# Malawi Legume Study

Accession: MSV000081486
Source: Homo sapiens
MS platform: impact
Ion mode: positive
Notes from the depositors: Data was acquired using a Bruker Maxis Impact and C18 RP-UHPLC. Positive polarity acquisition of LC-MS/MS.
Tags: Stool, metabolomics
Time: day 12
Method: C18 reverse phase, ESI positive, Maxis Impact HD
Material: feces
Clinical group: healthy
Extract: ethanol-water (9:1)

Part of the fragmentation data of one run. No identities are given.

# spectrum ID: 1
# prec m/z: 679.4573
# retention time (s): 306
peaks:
(113.0959,72),
(136.9099,122),
(184.0414,72),
(184.0701,101),
(297.0479,91),
(342.1628,85),
(343.1333,85),
(373.0394,75),
(373.9671,88),
(420.9128,75),
(429.0546,88),
(486.9652,91),
(534.8169,82),
(538.5180,113),
(622.0012,75),
(669.0508,138),
(673.0142,75),
(679.4648,999)

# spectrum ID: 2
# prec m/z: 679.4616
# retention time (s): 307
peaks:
(225.0143,42),
(264.9943,46),
(272.0554,32),
(274.9603,32),
(281.1701,32),
(365.1327,42),
(378.7415,41),
(385.2203,32),
(387.9763,46),
(443.9948,39),
(473.0464,38),
(512.3297,35),
(587.1786,36),
(594.4556,41),
(622.0229,41),
(625.6111,35),
(677.3276,43),
(679.4628,999)

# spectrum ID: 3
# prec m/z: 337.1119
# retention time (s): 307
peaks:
(130.1073,423),
(137.0963,282),
(147.0794,359),
(187.1413,243),
(194.9046,346),
(197.9837,231),
(212.0194,384),
(223.0947,333),
(230.8726,243),
(246.9201,295),
(271.9803,243),
(274.0961,333),
(280.2014,320),
(286.9278,243),
(326.1748,333),
(331.9286,269),
(335.1781,243),
(335.2189,999)

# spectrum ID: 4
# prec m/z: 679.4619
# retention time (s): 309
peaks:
(117.0911,13),
(122.9044,19),
(129.1019,13),
(131.0039,12),
(206.9432,16),
(318.1363,17),
(327.3032,12),
(342.8932,14),
(365.1579,19),
(429.2407,14),
(483.0100,13),
(501.0408,14),
(508.5208,16),
(569.8383,16),
(605.9012,17),
(614.9862,13),
(641.5009,21),
(679.4598,999)

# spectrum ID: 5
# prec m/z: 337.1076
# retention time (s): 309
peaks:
(109.0274,24),
(129.1059,35),
(136.9294,28),
(167.0132,27),
(173.0658,32),
(187.8866,27),
(196.9999,35),
(201.0101,24),
(219.0394,27),
(221.0907,47),
(224.9106,44),
(229.1507,33),
(232.0881,60),
(234.0056,44),
(261.9181,25),
(302.1383,28),
(335.2134,83),
(337.1040,999)

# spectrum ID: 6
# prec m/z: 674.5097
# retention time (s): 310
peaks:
(117.0918,347),
(175.1324,263),
(194.0394,263),
(214.1129,294),
(276.8535,263),
(301.1726,273),
(356.0262,284),
(418.3174,294),
(477.0685,305),
(512.8760,294),
(523.4656,294),
(565.1294,273),
(609.2006,305),
(645.6229,315),
(647.0129,431),
(657.4766,579),
(659.5089,284),
(674.5034,999)

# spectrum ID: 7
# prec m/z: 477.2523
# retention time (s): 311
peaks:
(80.9440,32),
(95.0853,35),
(357.2712,30),
(395.2263,53),
(413.2375,196),
(414.2516,66),
(415.2841,38),
(431.2457,355),
(432.2536,116),
(435.2425,35),
(449.2593,999),
(450.2608,247),
(451.2768,62),
(467.2704,253),
(468.2801,75),
(477.2531,64)

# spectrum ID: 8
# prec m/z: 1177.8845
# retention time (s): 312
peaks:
(357.2792,999),
(358.2825,234),
(359.2847,33),
(375.2896,87),
(785.5935,320),
(786.5975,165),
(787.6027,43)

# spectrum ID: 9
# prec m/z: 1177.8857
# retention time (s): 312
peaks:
(195.1380,31),
(357.2787,999),
(358.2832,277),
(375.2904,88),
(376.2935,40),
(785.5909,295),
(786.5971,183),
(787.6027,40)

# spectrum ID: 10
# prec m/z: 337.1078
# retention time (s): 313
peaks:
(133.0623,31),
(149.0624,35),
(150.0611,29),
(150.8939,26),
(175.1102,38),
(188.1134,26),
(207.0161,28),
(224.1324,29),
(236.1192,43),
(239.0012,29),
(244.0016,26),
(290.7127,34),
(291.0062,28),
(303.1182,31),
(320.2267,31),
(321.2479,26),
(335.2240,46),
(337.1034,999)

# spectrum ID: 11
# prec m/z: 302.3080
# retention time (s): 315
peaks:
(158.9952,500),
(176.9344,600),
(185.0950,550),
(192.9580,550),
(212.9050,400),
(226.1866,525),
(227.1181,600),
(230.0912,774),
(231.1357,450),
(232.9434,624),
(241.2389,649),
(255.1111,525),
(271.0959,475),
(274.9108,475),
(284.2958,999),
(285.0611,600),
(296.9559,800)

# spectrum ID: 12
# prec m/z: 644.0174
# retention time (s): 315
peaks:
(80.9494,98),
(133.0885,85),
(207.7900,115),
(208.9560,128),
(250.9044,85),
(319.0495,102),
(335.0839,79),
(367.2528,72),
(380.4377,85),
(393.9724,82),
(411.1365,79),
(431.2483,92),
(441.1959,92),
(449.2598,72),
(601.9944,75),
(602.0261,79),
(620.1319,79),
(644.0129,999)

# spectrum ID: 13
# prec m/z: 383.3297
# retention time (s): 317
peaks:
(81.0671,126),
(109.1032,170),
(127.1105,349),
(141.1235,82),
(197.0142,102),
(215.1762,123),
(217.1890,91),
(219.2115,93),
(272.7482,93),
(297.2738,121),
(298.2626,80),
(338.1764,80),
(365.3185,233),
(367.0195,85),
(367.3004,96),
(381.2188,176),
(381.2431,123),
(383.3318,999)

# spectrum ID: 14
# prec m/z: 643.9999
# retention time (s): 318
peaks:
(110.0687,650),
(118.9926,650),
(136.9183,650),
(200.9716,650),
(272.9124,924),
(286.9939,874),
(311.1159,800),
(319.1940,650),
(331.2126,674),
(391.1410,724),
(403.0984,650),
(438.0058,749),
(445.4037,674),
(575.9858,674),
(593.0728,849),
(594.9905,924),
(597.0502,724),
(602.0334,999)

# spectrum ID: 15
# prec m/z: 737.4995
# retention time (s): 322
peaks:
(113.0940,64),
(120.0793,66),
(257.1435,66),
(295.9555,97),
(423.1490,69),
(433.9770,59),
(497.9419,76),
(528.1002,71),
(540.3365,59),
(543.5530,121),
(574.3340,100),
(584.1323,78),
(615.9659,71),
(640.9931,59),
(677.3546,85),
(680.3121,59),
(687.0942,119),
(737.5063,999)

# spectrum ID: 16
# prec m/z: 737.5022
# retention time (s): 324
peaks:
(121.0082,15),
(184.0707,16),
(269.9526,15),
(271.1539,14),
(282.1118,19),
(323.2263,15),
(372.6552,17),
(410.2830,15),
(421.0149,21),
(439.0037,14),
(550.4819,14),
(589.0433,16),
(597.0020,14),
(662.9683,20),
(672.7499,16),
(695.9226,14),
(714.0376,16),
(737.5012,999)

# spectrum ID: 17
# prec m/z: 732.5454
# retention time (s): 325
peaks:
(117.0899,319),
(157.1232,236),
(182.1071,194),
(184.0732,305),
(274.0955,243),
(286.9014,284),
(292.9918,222),
(333.0805,208),
(409.9911,284),
(427.3218,222),
(502.5702,187),
(517.1009,173),
(527.5627,180),
(611.0642,160),
(635.1432,160),
(651.5659,160),
(715.4840,180),
(732.5532,999)

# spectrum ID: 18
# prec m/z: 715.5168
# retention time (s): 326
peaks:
(101.0999,88),
(117.0903,584),
(175.1334,999),
(176.1342,94),
(233.1738,339),
(234.1864,94),
(291.2159,170),
(292.2303,116),
(295.2018,107),
(312.9069,122),
(407.2905,116),
(426.3545,104),
(465.3412,88),
(466.3419,113),
(533.4419,88),
(549.0646,91),
(574.7349,97),
(611.9929,88)

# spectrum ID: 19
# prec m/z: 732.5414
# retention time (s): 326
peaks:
(113.0680,271),
(117.0898,782),
(184.0723,304),
(189.1027,315),
(213.0775,271),
(272.9400,326),
(311.0261,304),
(357.1639,326),
(408.2970,315),
(411.1808,282),
(480.9490,282),
(539.0123,271),
(559.3417,282),
(562.0231,413),
(563.3655,282),
(695.1700,413),
(696.9604,271),
(732.5481,999)

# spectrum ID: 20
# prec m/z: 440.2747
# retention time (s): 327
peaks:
(84.9609,67),
(127.1460,70),
(131.0010,60),
(165.9824,55),
(243.2443,108),
(249.9136,53),
(263.2607,62),
(283.1784,55),
(299.1856,60),
(299.2581,999),
(300.2680,173),
(311.9792,53),
(342.0034,55),
(376.3417,67),
(389.0049,60),
(391.2327,60),
(410.8759,60),
(425.1781,62)

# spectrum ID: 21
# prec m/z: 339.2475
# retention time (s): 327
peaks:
(79.0521,65),
(97.1032,78),
(121.0242,78),
(181.0349,74),
(216.9785,84),
(219.1094,78),
(231.2115,100),
(265.1224,78),
(265.2502,68),
(279.1390,68),
(289.1300,61),
(291.2336,68),
(292.8982,65),
(294.9558,78),
(316.9510,68),
(321.1989,139),
(337.0687,139),
(337.1041,999)

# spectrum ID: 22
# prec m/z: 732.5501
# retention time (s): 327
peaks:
(83.0842,607),
(113.9633,666),
(117.0911,548),
(175.1332,548),
(180.9105,529),
(184.0734,646),
(196.0302,705),
(337.1796,607),
(343.1302,509),
(350.8517,509),
(351.7163,607),
(354.8633,529),
(379.0327,744),
(539.2611,764),
(674.0702,646),
(676.5545,587),
(687.1203,626),
(728.8710,999)

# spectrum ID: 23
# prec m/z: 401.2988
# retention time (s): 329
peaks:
(157.9845,602),
(159.1339,410),
(171.1033,397),
(184.0882,448),
(229.0741,436),
(253.9355,410),
(254.2022,474),
(285.0284,474),
(320.2477,487),
(322.8861,487),
(342.1643,436),
(345.0264,423),
(357.2464,397),
(366.9981,794),
(368.9700,423),
(383.2966,999),
(384.2899,704),
(399.3042,717)

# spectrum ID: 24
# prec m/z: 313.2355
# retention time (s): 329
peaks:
(81.0700,73),
(96.0916,68),
(105.0159,79),
(115.0528,71),
(117.0732,71),
(124.0880,76),
(149.0621,206),
(158.0313,76),
(183.1027,85),
(189.0427,87),
(200.9890,96),
(226.1354,62),
(228.0381,73),
(257.0310,85),
(276.2027,96),
(279.1017,82),
(311.2492,68),
(313.2354,999)

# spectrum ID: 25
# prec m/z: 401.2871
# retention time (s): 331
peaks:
(115.9578,63),
(133.9666,95),
(156.9919,56),
(255.2094,54),
(288.9229,56),
(294.9763,61),
(315.1237,65),
(317.1358,65),
(326.9939,74),
(351.0380,58),
(359.0753,61),
(372.0305,82),
(372.0663,99),
(377.0033,257),
(382.0135,82),
(390.4677,56),
(392.0161,56),
(401.2852,999)

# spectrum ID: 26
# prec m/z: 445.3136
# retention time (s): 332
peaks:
(128.9550,83),
(138.9754,62),
(187.0776,89),
(225.0677,59),
(228.9755,62),
(231.0052,62),
(241.0236,74),
(269.9928,59),
(291.0130,107),
(323.2178,59),
(347.0099,89),
(349.2695,80),
(349.8821,62),
(404.9684,95),
(407.0600,68),
(412.2381,77),
(443.2770,80),
(445.3134,999)

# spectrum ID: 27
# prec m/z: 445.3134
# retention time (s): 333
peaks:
(119.0524,67),
(136.1091,73),
(182.0852,89),
(217.0147,51),
(218.0928,51),
(235.0314,81),
(253.0143,73),
(279.2308,62),
(306.0074,59),
(312.9654,57),
(339.6667,81),
(349.8304,62),
(361.1367,54),
(376.9402,57),
(415.1224,103),
(442.2043,84),
(443.3667,70),
(445.3148,999)

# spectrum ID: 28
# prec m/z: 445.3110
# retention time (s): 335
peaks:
(133.0107,103),
(134.0063,87),
(196.8701,66),
(213.0063,72),
(226.2169,109),
(256.8636,57),
(282.0128,72),
(299.2522,54),
(314.0891,69),
(324.8446,54),
(330.9963,63),
(344.8545,72),
(345.2050,57),
(369.1341,78),
(385.2563,103),
(404.4549,87),
(443.3154,72),
(445.3155,999)

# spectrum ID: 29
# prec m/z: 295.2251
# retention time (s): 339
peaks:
(85.0687,110),
(92.9582,78),
(95.0849,86),
(97.0598,104),
(97.1044,78),
(112.0502,72),
(123.1058,107),
(125.1332,98),
(149.1331,89),
(167.1487,107),
(172.9519,83),
(237.2308,110),
(253.8833,72),
(255.2273,83),
(260.1984,78),
(277.2256,78),
(279.2293,75),
(295.2235,999)

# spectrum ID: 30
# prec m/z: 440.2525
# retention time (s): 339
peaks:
(142.0284,31),
(268.2637,139),
(299.2579,999),
(300.2037,42),
(300.2628,278),
(301.2629,81),
(379.2250,61),
(422.2688,172),
(423.2692,64),
(423.3549,40)

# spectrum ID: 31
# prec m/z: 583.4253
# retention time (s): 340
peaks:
(155.0078,42),
(165.0926,42),
(293.1817,62),
(297.1210,46),
(311.1346,42),
(311.1879,533),
(312.1870,141),
(312.9596,45),
(329.1415,59),
(329.1995,716),
(330.0954,42),
(330.2012,104),
(347.2110,351),
(371.2445,56),
(424.2584,42),
(459.0077,50),
(528.4557,54),
(583.4260,999)

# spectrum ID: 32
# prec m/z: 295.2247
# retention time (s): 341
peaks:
(84.9589,45),
(85.0972,50),
(97.0994,65),
(107.0843,55),
(123.1159,65),
(162.9419,62),
(203.0584,42),
(207.1332,62),
(219.2093,45),
(221.1920,57),
(237.2248,135),
(242.9654,45),
(250.9326,40),
(255.2360,100),
(268.1078,42),
(278.2470,40),
(279.0950,95),
(295.2274,999)

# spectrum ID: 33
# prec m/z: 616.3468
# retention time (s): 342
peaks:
(204.9751,332),
(243.9411,999),
(245.9363,832),
(247.9347,839),
(267.9407,417),
(269.9359,332),
(274.9287,298),
(287.9482,409),
(289.9420,330),
(309.9519,295),
(331.9540,486),
(351.9594,494),
(393.9724,308),
(413.9761,401),
(455.9863,428),
(475.9932,460),
(477.9881,332),
(540.0070,571)

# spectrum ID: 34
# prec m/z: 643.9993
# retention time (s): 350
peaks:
(136.0081,295),
(136.9232,329),
(154.9322,658),
(158.9022,295),
(169.1236,329),
(171.0038,341),
(198.9667,295),
(210.0516,352),
(317.0665,942),
(436.8250,341),
(529.6299,272),
(536.9452,408),
(539.2749,999),
(540.1958,318),
(540.2897,284),
(557.2936,851),
(599.3255,295),
(602.5187,295)

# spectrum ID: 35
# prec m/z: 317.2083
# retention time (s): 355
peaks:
(81.0693,34),
(147.1144,36),
(149.0620,244),
(175.1500,38),
(203.0290,38),
(221.1931,32),
(249.0180,30),
(254.2852,38),
(264.9973,38),
(281.2399,45),
(285.1753,66),
(297.2931,32),
(317.2077,999)

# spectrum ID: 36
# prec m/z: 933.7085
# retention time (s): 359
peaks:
(261.0997,40),
(319.1922,34),
(337.2055,311),
(338.2096,68),
(343.2232,61),
(355.2157,618),
(356.2184,154),
(373.2271,86),
(635.4567,999),
(636.4577,425),
(637.4600,88)

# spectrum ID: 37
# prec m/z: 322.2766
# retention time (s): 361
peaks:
(81.0706,999),
(97.0994,783),
(119.0857,500),
(137.1324,682),
(163.1478,633),
(167.1070,466),
(178.1648,383),
(179.1481,416),
(182.1521,366),
(199.1743,599),
(204.0619,416),
(234.7668,449),
(258.9150,400),
(289.2255,466),
(290.6841,699),
(303.1297,566),
(303.1684,383),
(318.1135,500)

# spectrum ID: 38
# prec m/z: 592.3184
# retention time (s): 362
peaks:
(134.0976,89),
(137.1367,55),
(180.1004,304),
(181.1055,116),
(227.1200,86),
(232.9946,65),
(286.1122,59),
(286.2652,55),
(299.1424,164),
(301.1541,999),
(302.1518,99),
(303.1699,474),
(304.1779,110),
(343.1655,124),
(453.3158,68),
(466.2386,103),
(489.1601,126),
(592.3127,88)

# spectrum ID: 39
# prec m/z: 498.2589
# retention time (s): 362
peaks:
(86.0974,58),
(104.1066,108),
(124.9982,74),
(184.0733,999),
(185.0882,53),
(214.9962,49),
(243.2178,42),
(257.1017,50),
(313.2662,76),
(337.1786,52),
(355.2081,44),
(380.7044,65),
(387.9464,58),
(437.1982,70),
(480.2618,55),
(496.2507,71),
(496.3391,348),
(498.2531,212)

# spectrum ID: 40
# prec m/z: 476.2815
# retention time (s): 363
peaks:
(80.9482,198),
(88.0411,122),
(120.9645,229),
(145.9974,122),
(162.0904,126),
(195.0029,137),
(246.9909,187),
(313.2744,618),
(329.6699,183),
(332.1319,122),
(415.2254,187),
(416.2305,133),
(430.1675,126),
(431.0229,149),
(433.2332,999),
(434.2339,305),
(434.2691,126),
(443.0883,187)

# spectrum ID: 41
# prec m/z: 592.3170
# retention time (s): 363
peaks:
(124.0755,85),
(164.9994,67),
(180.1004,386),
(181.1080,100),
(225.1455,67),
(232.0440,60),
(257.0894,71),
(273.1640,91),
(287.1501,54),
(299.1390,162),
(301.1546,999),
(302.1556,77),
(303.1630,295),
(304.1720,66),
(319.2352,64),
(388.1291,75),
(466.2475,183),
(518.5019,67)

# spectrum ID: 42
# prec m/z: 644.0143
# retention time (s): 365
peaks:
(85.0315,85),
(122.0625,138),
(152.0756,79),
(152.0934,95),
(173.0266,92),
(183.0073,135),
(185.9616,125),
(233.1511,85),
(280.9439,79),
(354.8932,105),
(365.1304,105),
(493.5477,85),
(533.9515,82),
(561.3439,85),
(591.1543,112),
(617.9877,131),
(622.0394,99),
(644.0121,999)

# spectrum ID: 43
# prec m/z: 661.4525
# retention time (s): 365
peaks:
(136.0627,160),
(157.1213,85),
(200.9680,82),
(229.1577,104),
(263.9447,79),
(265.9140,75),
(269.1319,101),
(328.9854,72),
(336.1451,82),
(477.2853,88),
(556.4287,79),
(598.2503,82),
(601.2068,107),
(622.0420,97),
(656.9885,88),
(658.2748,82),
(659.7770,82),
(661.4551,999)

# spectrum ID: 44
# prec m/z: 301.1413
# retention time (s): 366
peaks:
(95.0835,119),
(97.1027,45),
(119.0874,57),
(125.1285,89),
(127.1105,42),
(139.1136,57),
(159.1944,51),
(175.1468,51),
(189.1579,49),
(214.0952,45),
(225.1827,49),
(246.0847,45),
(258.0799,53),
(270.2796,64),
(291.7672,45),
(293.1675,68),
(299.1426,43),
(301.1428,999)

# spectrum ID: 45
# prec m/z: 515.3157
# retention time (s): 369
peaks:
(89.0580,74),
(104.1076,197),
(140.0660,80),
(245.1447,124),
(313.2790,144),
(316.1324,134),
(337.2077,110),
(339.8832,107),
(415.7465,120),
(445.8437,80),
(458.0530,80),
(459.2517,461),
(460.2424,134),
(488.3181,87),
(490.2717,87),
(509.2132,77),
(513.4656,84),
(515.3127,999)

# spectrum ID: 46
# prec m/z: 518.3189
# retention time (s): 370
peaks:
(86.0957,167),
(104.1084,329),
(146.9810,86),
(184.0728,99),
(189.0524,68),
(244.9796,72),
(283.0177,74),
(347.6823,72),
(411.1985,77),
(433.3145,72),
(451.0004,81),
(459.2469,417),
(460.2548,153),
(471.7372,68),
(476.2786,65),
(515.3207,81),
(515.8066,65),
(518.3264,999)

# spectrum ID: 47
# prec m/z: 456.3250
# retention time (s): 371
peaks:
(155.0092,44),
(206.1389,49),
(216.0615,58),
(218.1235,47),
(244.8992,46),
(282.2791,170),
(283.2837,49),
(313.2737,999),
(314.2773,353),
(315.2740,67),
(356.1297,43),
(362.1334,41),
(393.2032,55),
(393.2363,100),
(394.2489,42),
(436.2901,120),
(437.2855,61),
(454.2939,539)

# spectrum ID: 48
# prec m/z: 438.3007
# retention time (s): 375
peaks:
(93.0706,40),
(97.1008,35),
(112.8511,53),
(204.1235,37),
(266.2832,321),
(267.2974,81),
(284.2907,187),
(285.3034,39),
(299.2589,141),
(303.1163,57),
(325.1044,55),
(353.2043,68),
(364.2611,41),
(395.2560,59),
(395.4630,48),
(397.2702,63),
(420.2817,45),
(438.3018,999)

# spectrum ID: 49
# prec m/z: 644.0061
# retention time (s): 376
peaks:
(117.9600,60),
(201.0179,58),
(276.8542,63),
(307.1931,82),
(317.0630,113),
(321.8883,65),
(341.3056,133),
(357.2399,60),
(423.2007,72),
(551.9104,72),
(562.0248,80),
(564.6625,68),
(593.8734,70),
(600.0082,68),
(613.6401,63),
(640.4067,75),
(640.4366,84),
(644.0078,999)

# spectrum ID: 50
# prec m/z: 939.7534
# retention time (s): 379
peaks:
(321.2094,104),
(339.2216,509),
(340.2249,95),
(345.2380,206),
(357.2317,559),
(358.2358,105),
(375.2412,224),
(376.2458,42),
(639.4885,999),
(640.4916,419),
(641.4927,94)

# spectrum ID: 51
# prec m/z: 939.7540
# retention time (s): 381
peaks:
(321.2103,104),
(339.2213,421),
(340.2246,78),
(345.2379,162),
(357.2315,504),
(358.2350,97),
(375.2416,243),
(376.2456,52),
(639.4875,999),
(640.4909,401),
(641.4931,94)

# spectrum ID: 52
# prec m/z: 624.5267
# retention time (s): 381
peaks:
(323.2558,612),
(324.2600,120),
(540.0055,70),
(558.0164,31),
(622.0288,999)

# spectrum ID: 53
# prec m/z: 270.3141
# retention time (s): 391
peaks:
(85.1044,99),
(107.0212,95),
(158.1577,68),
(159.0761,88),
(175.1112,82),
(187.0985,58),
(191.1011,75),
(208.8400,112),
(219.0581,92),
(224.0441,61),
(233.1530,58),
(235.2042,68),
(236.0539,143),
(252.1206,122),
(254.2189,71),
(270.3148,999)

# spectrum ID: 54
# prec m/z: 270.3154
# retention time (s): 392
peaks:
(99.9884,98),
(111.0806,51),
(123.0824,77),
(131.0026,65),
(154.9422,48),
(175.9927,65),
(181.1558,48),
(205.2046,95),
(206.9841,92),
(225.1520,48),
(228.0996,56),
(230.1386,59),
(239.1103,110),
(240.9275,74),
(270.3135,999)

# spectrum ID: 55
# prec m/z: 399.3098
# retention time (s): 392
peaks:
(85.0272,207),
(111.0382,60),
(115.9605,73),
(116.9703,77),
(125.9914,51),
(133.9625,51),
(133.9769,47),
(163.9933,66),
(213.1878,92),
(241.1474,55),
(275.9700,49),
(328.0030,92),
(338.3498,55),
(356.2271,58),
(357.9874,75),
(367.0003,66),
(393.7482,73),
(399.3081,999)

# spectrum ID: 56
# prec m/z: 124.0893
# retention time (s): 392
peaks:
(83.0572,61),
(90.9517,53),
(124.0888,999)

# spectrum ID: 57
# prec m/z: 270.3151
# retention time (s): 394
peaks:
(85.0995,59),
(118.9185,68),
(123.0796,56),
(184.0732,50),
(194.1040,81),
(216.1414,65),
(223.1681,87),
(240.8544,71),
(251.2397,81),
(252.1248,121),
(270.3183,999)

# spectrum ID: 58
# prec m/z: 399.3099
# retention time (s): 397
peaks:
(80.9488,47),
(82.9431,21),
(115.9585,20),
(120.9862,37),
(136.9319,53),
(151.9685,24),
(153.0904,22),
(271.0804,21),
(295.0565,21),
(316.9888,21),
(317.2026,35),
(351.1733,23),
(355.1066,24),
(355.8528,23),
(356.9969,31),
(368.0063,22),
(393.9965,28),
(399.3073,999)

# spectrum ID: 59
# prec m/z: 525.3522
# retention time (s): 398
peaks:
(81.0354,73),
(104.1027,145),
(106.0491,85),
(128.0670,77),
(155.0152,92),
(184.0745,353),
(185.0676,92),
(203.1131,73),
(241.1232,82),
(260.0569,68),
(341.3026,285),
(421.2792,80),
(422.2922,92),
(485.2434,87),
(522.3448,111),
(522.8558,77),
(523.3571,119),
(525.3537,999)

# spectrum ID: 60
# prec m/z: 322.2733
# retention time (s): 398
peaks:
(123.1152,50),
(132.9872,41),
(133.0991,37),
(163.0320,89),
(199.1740,52),
(204.9222,57),
(208.1349,44),
(322.2712,999)

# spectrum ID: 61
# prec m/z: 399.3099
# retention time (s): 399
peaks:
(85.0268,22),
(123.1180,22),
(134.9927,27),
(149.0110,21),
(150.1333,23),
(175.0794,29),
(179.1093,23),
(189.1654,21),
(200.0991,24),
(292.0548,22),
(318.2123,31),
(333.1684,21),
(352.0795,21),
(377.0035,48),
(386.7301,22),
(397.1928,50),
(397.3325,22),
(399.3084,999)

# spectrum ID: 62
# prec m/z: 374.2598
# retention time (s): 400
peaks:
(81.0679,42),
(107.0857,67),
(112.0299,74),
(131.0015,138),
(136.0452,38),
(149.0096,92),
(151.1409,64),
(153.1646,38),
(167.0190,58),
(172.0010,40),
(243.1467,136),
(263.2384,184),
(337.2062,356),
(337.2731,142),
(338.2075,60),
(355.2084,97),
(355.2797,44),
(374.2588,999)

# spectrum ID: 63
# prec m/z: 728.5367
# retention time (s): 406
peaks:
(337.2047,74),
(374.2589,176),
(374.7633,120),
(375.2582,39),
(377.2661,999),
(378.2693,172),
(551.3959,109),
(551.9017,86),
(552.4062,34)

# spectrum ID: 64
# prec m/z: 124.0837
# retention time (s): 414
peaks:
(81.0751,80),
(83.0580,74),
(92.9501,67),
(124.0867,999)

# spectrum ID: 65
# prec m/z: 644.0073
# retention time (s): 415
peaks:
(227.1190,99),
(287.8862,86),
(294.1344,67),
(301.1451,80),
(318.0680,105),
(358.2315,92),
(371.2340,76),
(463.2231,124),
(465.3298,95),
(473.2449,83),
(482.5813,118),
(498.3172,76),
(525.1130,92),
(604.0724,76),
(629.4620,102),
(641.4755,80),
(642.4781,102),
(644.0103,999)

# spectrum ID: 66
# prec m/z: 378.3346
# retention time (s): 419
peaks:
(80.9481,73),
(82.9457,73),
(113.0586,55),
(131.0040,67),
(187.1467,58),
(211.1197,58),
(237.1035,58),
(255.2186,49),
(263.1204,91),
(311.1936,213),
(312.1920,97),
(329.1981,131),
(331.2000,70),
(345.1521,88),
(359.2938,55),
(361.3207,49),
(378.3362,999)

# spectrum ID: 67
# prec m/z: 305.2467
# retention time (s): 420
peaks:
(93.0697,99),
(95.0856,76),
(109.0982,89),
(121.0999,76),
(122.0976,70),
(123.1234,67),
(134.0986,99),
(137.0958,134),
(138.0950,73),
(163.1459,95),
(164.1548,162),
(175.1448,73),
(186.1415,130),
(207.1823,92),
(221.1213,67),
(241.1870,57),
(259.2101,64),
(305.2452,999)

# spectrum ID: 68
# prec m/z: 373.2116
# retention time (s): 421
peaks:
(149.0963,139),
(165.1258,68),
(239.1418,68),
(241.2059,159),
(243.9353,81),
(245.2225,75),
(267.2914,75),
(279.0756,108),
(284.1941,88),
(311.1920,68),
(318.9113,105),
(330.0147,108),
(330.1420,68),
(330.2660,75),
(342.9778,71),
(359.7527,129),
(371.2775,75),
(373.2141,999)

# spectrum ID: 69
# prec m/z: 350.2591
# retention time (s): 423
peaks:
(112.0277,89),
(127.1463,80),
(169.0492,80),
(212.1409,86),
(223.0506,69),
(231.1496,194),
(232.1405,97),
(239.2446,77),
(241.0610,72),
(279.2250,66),
(305.1487,69),
(313.2068,202),
(313.2747,260),
(323.1108,69),
(323.1478,77),
(331.2096,227),
(331.2967,72),
(350.2610,999)

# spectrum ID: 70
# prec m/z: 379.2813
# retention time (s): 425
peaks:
(97.1023,43),
(109.0983,23),
(120.0906,35),
(123.0761,25),
(178.8263,39),
(179.0202,37),
(190.1373,23),
(249.1129,28),
(303.2331,35),
(306.8510,37),
(313.1594,32),
(317.1808,28),
(338.1332,36),
(362.2110,31),
(376.7849,83),
(377.2678,357),
(377.3618,30),
(379.2840,999)

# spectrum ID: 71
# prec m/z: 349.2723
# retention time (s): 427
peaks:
(81.0704,22),
(103.9617,26),
(184.0720,24),
(242.0687,27),
(253.1780,28),
(256.0751,27),
(263.2592,41),
(275.1159,21),
(285.1922,39),
(304.9077,23),
(313.2701,21),
(329.1458,30),
(347.3487,26),
(349.2729,999)

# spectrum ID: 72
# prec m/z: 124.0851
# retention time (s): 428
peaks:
(83.0615,53),
(84.0492,53),
(124.0867,999)

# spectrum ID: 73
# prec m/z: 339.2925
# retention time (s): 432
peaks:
(93.0721,55),
(95.0856,42),
(97.0725,49),
(123.1195,44),
(135.1166,172),
(144.9969,46),
(157.0160,49),
(164.9984,49),
(173.0258,47),
(191.0060,84),
(199.1380,44),
(205.0197,46),
(207.1964,47),
(247.2467,81),
(282.1800,47),
(337.1030,999),
(337.2054,185),
(339.2918,433)

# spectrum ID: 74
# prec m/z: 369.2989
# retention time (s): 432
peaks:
(86.0592,61),
(95.0905,119),
(167.0979,81),
(178.0830,81),
(218.1974,64),
(225.1067,132),
(309.2671,68),
(310.3147,68),
(311.1631,64),
(325.2101,55),
(337.1553,61),
(362.0007,110),
(367.2742,64),
(369.2972,999)
